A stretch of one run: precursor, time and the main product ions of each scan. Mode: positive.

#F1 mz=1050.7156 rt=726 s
1) 309.2787/229
2) 310.2808/39
3) 1015.6934/21
4) 1016.1890/24
5) 1016.6959/31
6) 1017.1990/28
7) 1046.7100/469
8) 1047.2094/999
9) 1047.7128/709
10) 1048.2153/370
11) 1048.7173/171
12) 1050.7122/339

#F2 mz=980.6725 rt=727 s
1) 283.2638/37
2) 309.2807/149
3) 958.6364/49
4) 958.9485/50
5) 977.1675/88
6) 977.6688/211
7) 977.9498/29
8) 978.1698/193
9) 978.6741/434
10) 980.6719/999

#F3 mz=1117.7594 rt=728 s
1) 307.2629/13
2) 309.2787/101
3) 310.2818/23
4) 1047.2137/11
5) 1051.7178/18
6) 1052.2253/13
7) 1052.7228/10
8) 1081.7382/26
9) 1082.2286/38
10) 1082.7354/23
11) 1083.2385/23
12) 1083.7422/13
13) 1113.7468/17
14) 1114.2565/22
15) 1114.7618/13
16) 1115.7323/12
17) 1116.2582/10
18) 1117.7581/999

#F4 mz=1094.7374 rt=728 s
1) 265.2513/14
2) 307.2621/20
3) 309.2786/201
4) 310.2812/36
5) 1024.6968/19
6) 1025.2050/14
7) 1025.6910/15
8) 1059.7229/50
9) 1060.2227/65
10) 1060.7240/64
11) 1061.2255/50
12) 1061.7321/30
13) 1090.7340/91
14) 1091.2363/195
15) 1091.7412/158
16) 1092.2416/77
17) 1092.7463/46
18) 1094.7388/999

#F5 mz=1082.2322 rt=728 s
1) 283.2634/23
2) 307.2610/16
3) 309.2786/141
4) 310.2810/31
5) 1016.6917/19
6) 1046.6937/33
7) 1047.2115/46
8) 1047.7101/30
9) 1050.7177/22
10) 1051.2180/24
11) 1051.7178/76
12) 1052.2205/70
13) 1052.7230/52
14) 1053.2279/32
15) 1078.7302/15
16) 1080.2372/15
17) 1080.7251/37
18) 1082.2330/999

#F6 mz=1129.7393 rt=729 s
1) 309.2769/114
2) 1059.7186/50
3) 1060.2163/93
4) 1060.7253/93
5) 1061.2216/67
6) 1061.7256/50
7) 1094.7375/270
8) 1095.2454/295
9) 1095.7457/515
10) 1096.2485/472
11) 1096.7469/366
12) 1097.2529/145
13) 1097.7500/82
14) 1125.7538/397
15) 1126.2567/943
16) 1126.7588/999
17) 1127.2648/700
18) 1127.7686/404

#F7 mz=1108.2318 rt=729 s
1) 309.2790/144
2) 1037.7197/43
3) 1038.2103/44
4) 1038.7059/42
5) 1039.2123/34
6) 1072.7266/114
7) 1073.2281/137
8) 1073.7283/271
9) 1074.2361/216
10) 1074.7385/193
11) 1075.2361/74
12) 1075.7493/44
13) 1103.7490/84
14) 1104.2448/541
15) 1104.7476/999
16) 1105.2504/783
17) 1105.7517/390
18) 1106.2502/187

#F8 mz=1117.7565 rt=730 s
1) 307.2632/10
2) 309.2776/88
3) 310.2817/25
4) 1047.2092/11
5) 1051.7179/16
6) 1052.2219/25
7) 1052.7219/14
8) 1081.7285/30
9) 1082.2263/29
10) 1082.7340/34
11) 1083.2347/21
12) 1113.7509/14
13) 1114.2570/23
14) 1114.7584/15
15) 1115.2712/9
16) 1115.7736/11
17) 1116.2510/9
18) 1117.7578/999

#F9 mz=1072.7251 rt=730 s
1) 281.2474/14
2) 307.2584/27
3) 309.2778/258
4) 310.2832/56
5) 1002.6870/31
6) 1003.1855/19
7) 1037.7046/80
8) 1038.2056/72
9) 1038.7090/67
10) 1039.2136/41
11) 1039.7174/36
12) 1040.2095/20
13) 1068.7216/226
14) 1069.2252/501
15) 1069.7258/394
16) 1070.2286/202
17) 1070.7294/102
18) 1072.7245/999

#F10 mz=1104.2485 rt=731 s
1) 307.2625/32
2) 309.2785/167
3) 310.2826/46
4) 1016.6934/25
5) 1037.7074/31
6) 1038.2085/56
7) 1038.7111/54
8) 1068.7140/42
9) 1069.2219/27
10) 1069.7277/31
11) 1072.7257/85
12) 1073.2292/140
13) 1073.7357/261
14) 1074.2340/203
15) 1074.7356/123
16) 1075.2378/51
17) 1102.7307/63
18) 1104.2439/999

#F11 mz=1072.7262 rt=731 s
1) 265.2530/16
2) 307.2623/27
3) 309.2783/259
4) 310.2810/58
5) 1002.6854/13
6) 1003.1927/19
7) 1037.7087/64
8) 1038.2073/74
9) 1038.7095/79
10) 1039.2136/68
11) 1039.7133/42
12) 1040.2303/14
13) 1068.7227/213
14) 1069.2239/497
15) 1069.7266/375
16) 1070.2273/199
17) 1070.7266/82
18) 1072.7241/999

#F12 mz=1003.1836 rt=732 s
1) 255.2289/22
2) 283.2595/19
3) 309.2782/82
4) 310.2816/33
5) 311.2917/10
6) 967.6603/13
7) 969.1745/10
8) 999.1744/13
9) 999.6942/68
10) 1000.1848/80
11) 1000.3011/11
12) 1000.6928/105
13) 1001.1898/83
14) 1003.1847/999

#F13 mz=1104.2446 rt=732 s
1) 307.2587/29
2) 309.2773/142
3) 310.2818/44
4) 1037.7047/43
5) 1038.2061/36
6) 1038.7029/44
7) 1039.2094/37
8) 1068.7159/37
9) 1069.2268/40
10) 1069.7200/27
11) 1072.7260/118
12) 1073.2258/147
13) 1073.7292/277
14) 1074.2333/226
15) 1074.7352/167
16) 1075.2457/45
17) 1102.7255/77
18) 1104.2450/999

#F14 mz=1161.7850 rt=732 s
1) 307.2647/27
2) 309.2786/137
3) 310.2826/30
4) 1073.7222/44
5) 1074.2345/79
6) 1074.7301/51
7) 1075.2302/30
8) 1094.7375/70
9) 1095.2405/114
10) 1095.7450/135
11) 1096.2451/118
12) 1096.7528/89
13) 1097.2391/36
14) 1125.7604/27
15) 1126.2550/26
16) 1127.2626/34
17) 1158.2933/32
18) 1161.7825/999

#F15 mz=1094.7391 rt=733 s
1) 307.2599/22
2) 309.2784/175
3) 310.2831/39
4) 1024.7021/14
5) 1025.2007/17
6) 1025.7030/16
7) 1059.7169/62
8) 1060.2214/63
9) 1060.7198/47
10) 1061.2289/52
11) 1061.7316/34
12) 1062.2235/12
13) 1090.7340/54
14) 1091.2390/153
15) 1091.7388/117
16) 1092.2461/75
17) 1092.7469/45
18) 1094.7396/999

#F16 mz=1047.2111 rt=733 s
1) 255.2310/20
2) 281.2480/20
3) 283.2595/13
4) 309.2780/279
5) 310.2815/46
6) 1012.1906/20
7) 1015.6882/54
8) 1016.1863/73
9) 1016.6973/63
10) 1017.2098/43
11) 1017.6965/31
12) 1043.2092/16
13) 1043.7230/53
14) 1044.2224/67
15) 1044.7178/61
16) 1045.2247/31
17) 1045.7075/86
18) 1047.2113/999

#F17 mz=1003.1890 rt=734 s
1) 255.2310/20
2) 283.2628/14
3) 309.2793/89
4) 310.2821/17
5) 745.5134/9
6) 944.9651/11
7) 965.1857/10
8) 967.6595/11
9) 968.6713/12
10) 999.1892/10
11) 999.6934/53
12) 1000.1902/88
13) 1000.6884/78
14) 1001.1826/57
15) 1003.1844/999

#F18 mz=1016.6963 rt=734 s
1) 255.2283/9
2) 281.2465/28
3) 283.2606/13
4) 309.2801/138
5) 310.2791/22
6) 980.6713/40
7) 981.1800/43
8) 981.6752/22
9) 982.1813/15
10) 987.7010/11
11) 1012.6874/68
12) 1013.1939/40
13) 1013.6946/31
14) 1014.0093/10
15) 1014.1921/24
16) 1014.6910/41
17) 1015.1913/43
18) 1016.6973/999

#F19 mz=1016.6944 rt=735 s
1) 255.2315/15
2) 281.2443/13
3) 283.2585/18
4) 307.2591/13
5) 309.2776/132
6) 310.2805/34
7) 979.6776/17
8) 980.6740/28
9) 981.1623/54
10) 981.6749/25
11) 982.1782/21
12) 985.6682/14
13) 1012.6899/57
14) 1013.1927/51
15) 1013.6907/40
16) 1014.1992/22
17) 1014.6902/40
18) 1016.6957/999

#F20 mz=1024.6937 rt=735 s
1) 133.0852/13
2) 255.2305/30
3) 281.2459/23
4) 283.2638/13
5) 307.2635/10
6) 309.2778/153
7) 310.2828/41
8) 989.6729/11
9) 990.1917/10
10) 993.6688/13
11) 994.6792/30
12) 995.1874/13
13) 1021.1994/14
14) 1021.7091/55
15) 1022.2075/72
16) 1022.3037/13
17) 1022.7044/63
18) 1024.6969/999

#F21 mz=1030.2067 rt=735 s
1) 281.2471/14
2) 283.2624/26
3) 309.2780/151
4) 310.2785/27
5) 993.6795/14
6) 994.1765/20
7) 994.6871/17
8) 995.1839/19
9) 1002.6828/14
10) 1003.1824/17
11) 1025.6891/33
12) 1026.2003/230
13) 1026.6993/166
14) 1027.2096/61
15) 1027.6990/44
16) 1028.2106/31
17) 1028.6987/249
18) 1030.2067/999

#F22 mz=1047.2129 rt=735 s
1) 255.2306/28
2) 283.2610/33
3) 307.2598/19
4) 309.2782/302
5) 310.2798/45
6) 980.6723/20
7) 981.1701/31
8) 1015.6924/72
9) 1016.1981/53
10) 1016.6917/51
11) 1017.2006/38
12) 1017.6998/31
13) 1043.7161/46
14) 1044.2177/69
15) 1044.7202/61
16) 1045.2155/47
17) 1045.7052/94
18) 1047.2112/999

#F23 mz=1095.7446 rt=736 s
1) 307.2614/8
2) 309.2773/74
3) 310.2829/20
4) 1024.6979/8
5) 1025.1941/6
6) 1030.2086/9
7) 1059.7223/31
8) 1060.2189/32
9) 1060.7209/30
10) 1061.2205/26
11) 1061.7301/13
12) 1062.2205/7
13) 1091.7407/24
14) 1092.2395/20
15) 1092.7526/15
16) 1093.2573/8
17) 1093.7313/10
18) 1095.7441/999

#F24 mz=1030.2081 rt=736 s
1) 281.2469/27
2) 283.2599/14
3) 309.2774/125
4) 310.2796/21
5) 993.6765/23
6) 994.1831/14
7) 994.6849/27
8) 995.1822/25
9) 1002.6834/24
10) 1003.1727/13
11) 1025.7031/42
12) 1026.2024/223
13) 1026.7051/134
14) 1027.2003/65
15) 1027.6960/46
16) 1028.1909/21
17) 1028.6967/292
18) 1030.2076/999

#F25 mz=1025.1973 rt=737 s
1) 255.2314/21
2) 265.2519/13
3) 281.2482/24
4) 283.2635/14
5) 309.2788/166
6) 310.2806/33
7) 990.6816/13
8) 993.6809/19
9) 994.1774/24
10) 994.6734/16
11) 995.1914/12
12) 995.6877/10
13) 1021.2067/14
14) 1021.7011/56
15) 1022.2063/52
16) 1022.7062/85
17) 1023.2076/54
18) 1025.1976/999

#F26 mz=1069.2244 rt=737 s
1) 265.2581/36
2) 307.2606/47
3) 309.2782/633
4) 310.2807/169
5) 1002.6793/49
6) 1031.2151/36
7) 1037.7086/181
8) 1038.2052/213
9) 1038.7092/211
10) 1039.2162/140
11) 1039.7169/60
12) 1065.2186/46
13) 1065.7361/135
14) 1066.2318/116
15) 1066.7332/142
16) 1067.2231/42
17) 1067.7155/166
18) 1069.2241/999

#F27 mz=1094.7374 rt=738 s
1) 309.2787/187
2) 310.2814/47
3) 1024.6981/22
4) 1025.2047/15
5) 1025.7069/15
6) 1029.7085/17
7) 1030.2079/18
8) 1059.7161/62
9) 1060.2170/65
10) 1060.7213/51
11) 1061.2267/60
12) 1061.7307/26
13) 1090.7391/56
14) 1091.2369/114
15) 1091.7378/78
16) 1092.2418/38
17) 1092.7401/28
18) 1094.7377/999

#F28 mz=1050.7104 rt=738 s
1) 265.2530/24
2) 307.2692/20
3) 309.2778/281
4) 310.2818/55
5) 980.6629/18
6) 981.1840/20
7) 1015.6908/82
8) 1016.1946/75
9) 1016.6994/114
10) 1017.1988/55
11) 1017.7032/44
12) 1018.2032/18
13) 1046.7098/414
14) 1047.2103/786
15) 1047.7119/600
16) 1048.2161/337
17) 1048.7141/132
18) 1050.7122/999

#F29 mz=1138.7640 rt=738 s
1) 309.2787/173
2) 310.2813/40
3) 1051.7190/49
4) 1052.2195/46
5) 1052.7230/30
6) 1072.7317/80
7) 1073.2332/70
8) 1073.7386/109
9) 1074.2336/147
10) 1074.7402/67
11) 1103.7527/43
12) 1104.2463/46
13) 1104.7531/29
14) 1105.2474/41
15) 1134.7789/70
16) 1135.2617/66
17) 1135.7732/33
18) 1138.7667/999

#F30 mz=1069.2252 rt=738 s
1) 265.2560/51
2) 307.2602/70
3) 309.2788/689
4) 310.2798/125
5) 1003.1912/66
6) 1031.7164/67
7) 1037.7042/216
8) 1038.2068/291
9) 1038.7094/222
10) 1039.2087/139
11) 1039.7155/83
12) 1040.2062/52
13) 1065.7295/134
14) 1066.2362/147
15) 1066.7430/99
16) 1067.2283/82
17) 1067.7155/128
18) 1069.2255/999

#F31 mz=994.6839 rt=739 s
1) 255.2324/29
2) 256.2326/25
3) 281.2406/24
4) 309.2786/188
5) 310.2837/52
6) 957.6664/37
7) 958.6552/51
8) 959.1525/70
9) 963.6708/45
10) 990.1880/27
11) 990.6746/142
12) 991.1745/87
13) 991.6866/79
14) 992.1813/50
15) 992.2987/29
16) 992.5834/24
17) 992.6815/87
18) 994.6827/999

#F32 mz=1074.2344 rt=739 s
1) 309.2783/86
2) 310.2811/21
3) 1037.7041/34
4) 1038.2062/29
5) 1038.7083/38
6) 1039.2137/21
7) 1039.7190/12
8) 1070.2310/26
9) 1070.7310/16
10) 1071.2440/14
11) 1071.7288/11
12) 1072.2292/16
13) 1072.7238/486
14) 1074.2328/999

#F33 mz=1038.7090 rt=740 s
1) 281.2462/18
2) 283.2634/18
3) 307.2601/17
4) 309.2791/122
5) 310.2800/25
6) 1002.6804/48
7) 1003.1904/55
8) 1003.6836/41
9) 1004.1840/16
10) 1007.6995/15
11) 1008.2018/12
12) 1008.7017/11
13) 1034.7075/13
14) 1035.2017/14
15) 1035.7198/17
16) 1036.2078/9
17) 1036.7101/34
18) 1038.7084/999

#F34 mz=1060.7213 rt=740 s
1) 281.2477/19
2) 283.2601/25
3) 309.2785/132
4) 310.2825/24
5) 1024.6973/43
6) 1025.2035/46
7) 1025.6979/33
8) 1026.2047/15
9) 1028.6992/14
10) 1029.2157/20
11) 1029.7031/59
12) 1030.2013/60
13) 1030.7130/36
14) 1031.2180/16
15) 1057.7288/17
16) 1058.2257/14
17) 1058.7161/29
18) 1060.7213/999

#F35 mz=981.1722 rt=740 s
1) 255.2320/20
2) 283.2614/17
3) 309.2761/83
4) 310.2784/21
5) 946.1432/15
6) 958.2712/15
7) 958.6200/23
8) 958.9562/15
9) 959.2953/17
10) 977.1709/24
11) 977.6700/76
12) 977.9407/16
13) 978.1802/77
14) 978.2974/25
15) 978.6730/149
16) 979.1759/139
17) 981.1736/999

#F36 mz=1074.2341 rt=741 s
1) 309.2795/86
2) 310.2809/23
3) 1037.7073/26
4) 1038.2029/36
5) 1038.7073/31
6) 1039.2080/18
7) 1039.7061/13
8) 1070.2288/24
9) 1070.7129/21
10) 1071.2350/12
11) 1071.7490/14
12) 1072.7246/501
13) 1074.2338/999

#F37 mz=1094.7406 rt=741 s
1) 307.2636/22
2) 309.2776/171
3) 310.2831/26
4) 1024.6953/16
5) 1025.2048/17
6) 1029.6976/24
7) 1030.2122/18
8) 1059.7169/56
9) 1060.2194/58
10) 1060.7250/64
11) 1061.2249/44
12) 1061.7329/20
13) 1090.7324/49
14) 1091.2382/84
15) 1091.7366/63
16) 1092.2418/42
17) 1092.7494/45
18) 1094.7377/999

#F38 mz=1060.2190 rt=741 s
1) 281.2458/19
2) 283.2624/19
3) 309.2789/142
4) 310.2786/29
5) 1024.6965/61
6) 1025.1976/54
7) 1025.7000/44
8) 1026.2115/13
9) 1028.6962/23
10) 1029.2059/25
11) 1029.7078/51
12) 1030.2094/59
13) 1030.7136/35
14) 1031.2139/20
15) 1056.7134/17
16) 1057.7292/16
17) 1058.7161/39
18) 1060.2195/999

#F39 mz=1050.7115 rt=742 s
1) 265.2538/14
2) 307.2606/15
3) 309.2777/221
4) 310.2809/55
5) 980.6684/15
6) 981.1696/22
7) 1015.6861/95
8) 1016.1942/88
9) 1016.7029/73
10) 1017.2000/73
11) 1017.7101/52
12) 1018.2032/32
13) 1046.7074/283
14) 1047.2125/671
15) 1047.7128/479
16) 1048.2146/245
17) 1048.7157/130
18) 1050.7128/999

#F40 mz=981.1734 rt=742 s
1) 255.2298/12
2) 281.2491/17
3) 283.2658/15
4) 309.2784/59
5) 310.2796/18
6) 943.1713/12
7) 946.6464/13
8) 958.6192/13
9) 958.9637/19
10) 977.1772/15
11) 977.6660/85
12) 978.1726/75
13) 978.6718/141
14) 978.9655/14
15) 979.1719/90
16) 981.1717/999

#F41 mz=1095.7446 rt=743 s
1) 307.2629/12
2) 309.2793/74
3) 310.2837/20
4) 1028.7037/7
5) 1029.7030/10
6) 1030.2125/10
7) 1030.7092/7
8) 1059.7172/29
9) 1060.2153/29
10) 1060.7238/27
11) 1061.2262/25
12) 1061.7327/9
13) 1091.7412/18
14) 1092.2397/17
15) 1092.7498/10
16) 1093.2550/10
17) 1093.7286/13
18) 1095.7444/999

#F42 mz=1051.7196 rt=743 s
1) 281.2483/8
2) 309.2787/68
3) 310.2834/14
4) 981.6757/8
5) 1015.6887/29
6) 1016.1962/25
7) 1016.6976/31
8) 1017.2023/24
9) 1017.6961/11
10) 1018.2001/8
11) 1047.2147/15
12) 1047.7136/76
13) 1048.2162/89
14) 1048.7175/38
15) 1049.2273/19
16) 1049.7114/14
17) 1050.2101/15
18) 1051.7181/999

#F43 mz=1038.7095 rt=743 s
1) 281.2449/13
2) 283.2613/12
3) 309.2781/136
4) 310.2793/34
5) 1002.6891/33
6) 1003.1898/70
7) 1003.6843/32
8) 1004.1902/18
9) 1007.6995/18
10) 1008.1824/10
11) 1008.6961/11
12) 1009.2128/10
13) 1034.7004/15
14) 1035.2080/17
15) 1035.7118/12
16) 1036.2168/11
17) 1036.7122/35
18) 1038.7095/999

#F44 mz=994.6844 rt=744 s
1) 255.2322/20
2) 281.2484/24
3) 283.2634/32
4) 309.2782/106
5) 310.2813/24
6) 958.6605/48
7) 959.1623/34
8) 959.6659/17
9) 963.6805/18
10) 973.6465/16
11) 974.3043/14
12) 990.6816/62
13) 991.1788/72
14) 991.6833/68
15) 992.1871/25
16) 992.6797/46
17) 993.1832/50
18) 994.6832/999

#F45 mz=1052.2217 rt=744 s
1) 309.2784/88
2) 310.2804/20
3) 1015.6957/25
4) 1016.1960/36
5) 1016.6968/33
6) 1017.2009/21
7) 1017.7040/14
8) 1048.2170/35
9) 1048.7188/25
10) 1049.2255/15
11) 1049.7294/17
12) 1050.2104/14
13) 1050.7119/465
14) 1052.2202/999

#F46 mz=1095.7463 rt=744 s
1) 307.2621/14
2) 309.2789/76
3) 310.2806/11
4) 1025.2000/6
5) 1029.7065/13
6) 1030.2103/12
7) 1059.7206/24
8) 1060.2197/40
9) 1060.7200/24
10) 1061.2261/17
11) 1061.7218/9
12) 1062.2283/7
13) 1091.7412/14
14) 1092.2386/14
15) 1093.2614/10
16) 1093.7495/8
17) 1094.2134/7
18) 1095.7445/999

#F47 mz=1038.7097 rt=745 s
1) 281.2460/29
2) 283.2610/14
3) 307.2634/17
4) 309.2784/118
5) 310.2814/25
6) 1002.6810/40
7) 1003.1838/45
8) 1003.6901/31
9) 1004.1866/18
10) 1007.6922/21
11) 1008.2009/20
12) 1008.7048/11
13) 1034.6920/14
14) 1035.2029/17
15) 1035.6980/17
16) 1036.6989/25
17) 1037.2029/34
18) 1038.7095/999

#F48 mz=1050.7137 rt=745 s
1) 307.2627/35
2) 309.2781/215
3) 310.2826/49
4) 980.6745/15
5) 981.1689/18
6) 981.6742/14
7) 1015.6957/77
8) 1016.1888/84
9) 1016.6931/68
10) 1017.2018/64
11) 1017.6976/19
12) 1018.1996/16
13) 1046.7089/235
14) 1047.2113/469
15) 1047.7119/341
16) 1048.2126/201
17) 1048.7166/113
18) 1050.7134/999

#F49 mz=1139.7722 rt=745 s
1) 309.2774/112
2) 310.2815/29
3) 1051.7196/45
4) 1052.2188/52
5) 1052.7291/41
6) 1060.7205/20
7) 1072.7223/65
8) 1073.2283/82
9) 1073.7322/99
10) 1074.2354/118
11) 1074.7341/75
12) 1075.2433/39
13) 1103.7411/20
14) 1104.2423/33
15) 1104.7438/36
16) 1105.2587/30
17) 1135.7787/25
18) 1139.7697/999

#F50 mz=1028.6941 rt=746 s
1) 309.2784/183
2) 310.2827/45
3) 993.6752/44
4) 994.1725/64
5) 994.6891/49
6) 995.1823/24
7) 995.6868/28
8) 1024.6973/482
9) 1025.1986/999
10) 1025.6992/664
11) 1026.2000/358
12) 1026.7000/157
13) 1028.6976/586

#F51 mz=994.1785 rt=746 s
1) 281.2440/20
2) 283.2619/19
3) 309.2772/120
4) 310.2831/24
5) 958.1456/16
6) 958.6647/28
7) 959.1482/56
8) 960.1191/17
9) 973.3048/14
10) 989.6644/23
11) 990.1734/128
12) 990.6774/78
13) 991.1798/100
14) 991.6821/57
15) 992.1718/31
16) 992.3068/15
17) 994.1783/999

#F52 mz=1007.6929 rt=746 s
1) 281.2485/45
2) 283.2624/25
3) 307.2628/18
4) 309.2774/196
5) 310.2820/31
6) 971.6584/32
7) 972.1574/28
8) 972.6707/26
9) 973.1760/29
10) 1003.1833/125
11) 1003.6896/658
12) 1004.1907/723
13) 1004.6921/352
14) 1004.9987/17
15) 1005.1913/109
16) 1005.6791/112
17) 1006.1779/50
18) 1007.6921/999

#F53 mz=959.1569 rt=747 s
1) 309.2809/84
2) 914.5922/44
3) 914.9469/41
4) 955.6556/135
5) 956.1588/109
6) 956.6636/198
7) 957.1611/272
8) 959.1599/999

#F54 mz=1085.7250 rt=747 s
1) 309.2771/127
2) 310.2813/37
3) 1015.6881/51
4) 1016.2002/42
5) 1016.7022/39
6) 1017.1946/33
7) 1050.7134/167
8) 1051.2135/171
9) 1051.7159/264
10) 1052.2186/313
11) 1052.7245/206
12) 1053.2295/70
13) 1081.7284/415
14) 1082.2308/965
15) 1082.7325/999
16) 1083.2368/746
17) 1083.7385/462
18) 1085.7378/89

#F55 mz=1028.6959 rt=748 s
1) 309.2784/208
2) 310.2819/39
3) 993.6802/55
4) 994.1774/44
5) 994.6787/58
6) 995.1910/38
7) 995.6931/27
8) 1024.6971/488
9) 1025.1985/999
10) 1025.6993/713
11) 1026.2024/379
12) 1026.7034/177
13) 1028.6992/820

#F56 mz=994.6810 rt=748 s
1) 255.2308/30
2) 281.2461/40
3) 283.2628/23
4) 309.2773/135
5) 310.2824/38
6) 958.6656/54
7) 959.1629/76
8) 959.6621/34
9) 960.1615/26
10) 964.6771/20
11) 973.3071/19
12) 990.6737/71
13) 991.1786/51
14) 991.6912/33
15) 992.1655/27
16) 992.3091/20
17) 992.6831/64
18) 994.6840/999

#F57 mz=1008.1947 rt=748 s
1) 281.2432/29
2) 283.2635/35
3) 309.2786/156
4) 310.2817/30
5) 971.6691/31
6) 972.1675/22
7) 972.6765/30
8) 973.6815/17
9) 980.6791/16
10) 1003.6852/52
11) 1004.1887/358
12) 1004.6884/258
13) 1004.9828/16
14) 1005.1915/84
15) 1005.6848/68
16) 1006.1779/50
17) 1006.6857/423
18) 1008.1945/999

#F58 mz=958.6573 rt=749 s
1) 283.2651/29
2) 309.2803/95
3) 826.5352/32
4) 899.9233/53
5) 914.6067/55
6) 914.9381/29
7) 921.1479/29
8) 954.9777/29
9) 955.1567/50
10) 955.6554/139
11) 956.1638/130
12) 956.6608/207
13) 958.6542/999

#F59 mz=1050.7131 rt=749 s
1) 265.2554/10
2) 309.2784/149
3) 310.2810/39
4) 980.6710/12
5) 981.1542/9
6) 981.6857/11
7) 1015.6911/45
8) 1016.1949/73
9) 1016.7006/75
10) 1017.2000/45
11) 1017.7039/25
12) 1018.2033/19
13) 1046.7097/150
14) 1047.2103/326
15) 1047.7148/228
16) 1048.2175/144
17) 1048.7194/69
18) 1050.7133/999

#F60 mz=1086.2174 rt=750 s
1) 309.2781/142
2) 1015.6953/52
3) 1016.1926/63
4) 1016.6938/52
5) 1017.1953/34
6) 1050.7096/173
7) 1051.2133/201
8) 1051.7183/384
9) 1052.2191/359
10) 1052.7205/248
11) 1053.2294/97
12) 1053.7306/70
13) 1081.7294/81
14) 1082.2319/489
15) 1082.7363/999
16) 1083.2384/735
17) 1083.7397/433
18) 1084.2397/250

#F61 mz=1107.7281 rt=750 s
1) 309.2787/182
2) 1037.7039/70
3) 1038.2131/111
4) 1038.7084/126
5) 1072.7253/342
6) 1073.2256/461
7) 1073.7295/674
8) 1074.2324/732
9) 1074.7379/503
10) 1075.2360/212
11) 1075.7383/122
12) 1076.2386/78
13) 1103.7417/410
14) 1104.2437/999
15) 1104.7493/981
16) 1105.2509/717
17) 1105.7538/496
18) 1107.7408/118

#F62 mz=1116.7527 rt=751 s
1) 309.2775/156
2) 310.2826/48
3) 1029.7089/34
4) 1030.1925/28
5) 1050.7118/42
6) 1051.2163/66
7) 1051.7152/127
8) 1052.2272/99
9) 1052.7173/52
10) 1081.7272/51
11) 1082.2274/50
12) 1082.7327/36
13) 1083.2383/33
14) 1112.7573/53
15) 1113.2560/92
16) 1113.7632/41
17) 1114.2692/35
18) 1116.7523/999

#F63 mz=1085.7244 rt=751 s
1) 309.2774/134
2) 1015.6937/61
3) 1016.1835/43
4) 1016.7015/50
5) 1050.7128/196
6) 1051.2114/191
7) 1051.7196/401
8) 1052.2211/342
9) 1052.7213/193
10) 1053.2236/128
11) 1053.7264/44
12) 1054.2250/27
13) 1081.7301/401
14) 1082.2314/811
15) 1082.7357/999
16) 1083.2377/653
17) 1083.7377/439
18) 1085.7317/73

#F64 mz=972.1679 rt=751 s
1) 283.2594/44
2) 309.2818/161
3) 310.2865/63
4) 902.5697/47
5) 914.2571/38
6) 928.9319/34
7) 929.2737/35
8) 936.6506/38
9) 941.6397/36
10) 942.1688/61
11) 968.1683/280
12) 968.6669/225
13) 969.1655/140
14) 969.6747/125
15) 970.1752/60
16) 970.6596/76
17) 972.1666/999

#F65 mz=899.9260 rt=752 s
1) 146.9770/35
2) 309.2785/99
3) 719.5010/112
4) 720.5103/48
5) 834.5096/38
6) 843.4973/61
7) 844.5006/37
8) 876.2537/42
9) 876.5745/74
10) 876.9063/59
11) 877.2433/46
12) 896.1182/36
13) 896.6153/114
14) 897.1161/70
15) 897.6273/300
16) 897.7397/34
17) 898.1272/364
18) 899.9249/999

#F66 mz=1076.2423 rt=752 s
1) 309.2776/20
2) 1038.7083/23
3) 1039.2145/24
4) 1072.7251/417
5) 1073.2269/567
6) 1073.7313/993
7) 1074.2340/999
8) 1074.7356/629
9) 1076.2354/58

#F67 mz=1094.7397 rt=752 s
1) 307.2620/22
2) 309.2779/135
3) 310.2806/33
4) 1028.7013/26
5) 1029.1992/27
6) 1029.7042/42
7) 1030.2113/38
8) 1030.7012/24
9) 1059.7147/39
10) 1060.2222/57
11) 1060.7161/54
12) 1061.2245/45
13) 1061.7313/28
14) 1090.7384/35
15) 1091.2427/64
16) 1091.7408/46
17) 1092.2374/23
18) 1094.7395/999

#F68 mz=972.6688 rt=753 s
1) 255.2312/39
2) 309.2764/186
3) 902.5905/43
4) 929.2704/45
5) 929.6143/45
6) 936.6398/50
7) 937.1479/46
8) 937.6529/57
9) 941.6591/42
10) 942.1595/68
11) 968.6653/123
12) 969.1606/154
13) 969.6644/39
14) 970.1600/59
15) 970.6572/40
16) 972.6694/999

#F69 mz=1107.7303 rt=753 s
1) 309.2757/181
2) 1037.7004/126
3) 1038.2076/143
4) 1038.7119/148
5) 1039.2120/111
6) 1072.7240/418
7) 1073.2278/474
8) 1073.7306/703
9) 1074.2339/678
10) 1074.7366/501
11) 1075.2372/270
12) 1075.7346/110
13) 1076.2288/86
14) 1103.7448/391
15) 1104.2433/856
16) 1104.7493/999
17) 1105.2491/666
18) 1105.7521/461

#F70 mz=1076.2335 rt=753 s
1) 309.2769/23
2) 1038.7117/25
3) 1072.7246/440
4) 1073.2264/569
5) 1073.7312/999
6) 1074.2346/991
7) 1076.2402/73

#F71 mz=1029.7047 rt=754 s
1) 281.2495/11
2) 307.2629/10
3) 309.2783/94
4) 310.2817/26
5) 958.6525/8
6) 993.6738/27
7) 994.1740/36
8) 994.6790/34
9) 995.1819/24
10) 995.6749/7
11) 1025.1965/15
12) 1025.7028/111
13) 1026.2028/108
14) 1026.7070/60
15) 1027.2129/19
16) 1027.7188/17
17) 1028.1857/14
18) 1029.7048/999

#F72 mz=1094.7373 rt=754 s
1) 309.2783/161
2) 310.2805/28
3) 1024.6968/16
4) 1028.7023/29
5) 1029.2019/26
6) 1029.7102/57
7) 1030.2037/51
8) 1030.7084/26
9) 1059.7145/38
10) 1060.2183/55
11) 1060.7190/43
12) 1061.2238/47
13) 1090.7369/41
14) 1091.2458/55
15) 1091.7317/46
16) 1092.2504/25
17) 1092.7511/21
18) 1094.7382/999

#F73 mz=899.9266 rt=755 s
1) 146.9796/72
2) 309.2812/131
3) 719.5016/85
4) 720.4933/45
5) 843.4872/118
6) 844.4959/62
7) 876.2463/45
8) 876.5812/80
9) 876.9248/67
10) 896.1121/37
11) 896.6170/95
12) 897.1160/83
13) 897.6201/447
14) 898.1267/416
15) 899.9199/999

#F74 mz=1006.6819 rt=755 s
1) 309.2769/109
2) 971.6588/30
3) 972.1640/41
4) 972.6791/24
5) 1002.6852/456
6) 1003.1851/999
7) 1003.6851/719
8) 1004.1874/425
9) 1004.6878/157
10) 1006.6859/421

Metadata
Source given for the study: food metagenome
Mass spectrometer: maXis
Study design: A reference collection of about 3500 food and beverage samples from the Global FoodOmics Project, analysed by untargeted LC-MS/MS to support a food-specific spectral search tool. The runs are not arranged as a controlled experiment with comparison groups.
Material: food and beverage
Extract: ethanol
Method: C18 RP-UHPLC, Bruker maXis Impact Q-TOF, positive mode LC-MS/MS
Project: Global Foodomics dataset 3500
MassIVE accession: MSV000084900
